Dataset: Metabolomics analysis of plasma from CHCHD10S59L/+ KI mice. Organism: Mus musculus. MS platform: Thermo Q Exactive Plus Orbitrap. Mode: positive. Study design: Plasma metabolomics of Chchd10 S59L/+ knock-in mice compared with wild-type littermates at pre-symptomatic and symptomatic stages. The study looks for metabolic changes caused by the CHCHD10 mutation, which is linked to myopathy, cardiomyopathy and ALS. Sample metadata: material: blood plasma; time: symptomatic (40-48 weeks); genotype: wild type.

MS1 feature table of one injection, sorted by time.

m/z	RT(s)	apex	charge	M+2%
70.066	401	4.5e5	-	-
338.245	401	9.1e5	1	-
83.061	402	1.4e6	-	-
123.045	402	1.4e6	1	-
421.341	402	6.0e5	1	-
104.071	402	3.5e5	-	-
119.050	402	1.1e6	1	-
118.066	402	3.5e5	1	-
399.360	402	3.4e5	1	-
249.160	402	3.3e5	1	-
95.050	402	3.0e5	-	-
120.102	403	3.2e5	-	-
526.294	403	1.7e6	1	5
437.315	403	4.2e5	1	-
478.294	403	4.0e5	-	-
242.926	403	3.1e5	-	-
242.020	404	1.1e6	1	7
258.900	404	4.6e5	-	-
192.040	404	3.7e5	-	-
818.609	404	3.3e5	1	-
854.574	404	4.8e5	1	-
376.201	404	3.9e5	1	-
257.994	404	2.2e6	1	13
86.061	405	5.4e5	1	-
208.014	406	1.6e6	-	-
104.108	406	7.3e5	-	-
363.206	406	6.3e5	-	-
264.845	406	5.5e5	-	-
426.823	406	3.1e5	-	-
226.085	406	3.0e5	-	-
266.843	406	2.9e5	-	-
564.250	407	3.6e5	-	-
545.734	407	4.9e5	-	-
208.890	408	4.4e5	-	-
216.064	408	7.5e5	1	-
209.888	408	2.9e5	-	-
190.912	408	1.2e6	-	-
280.819	408	8.4e5	-	-
88.076	408	8.3e5	-	-
114.893	408	7.5e5	-	-
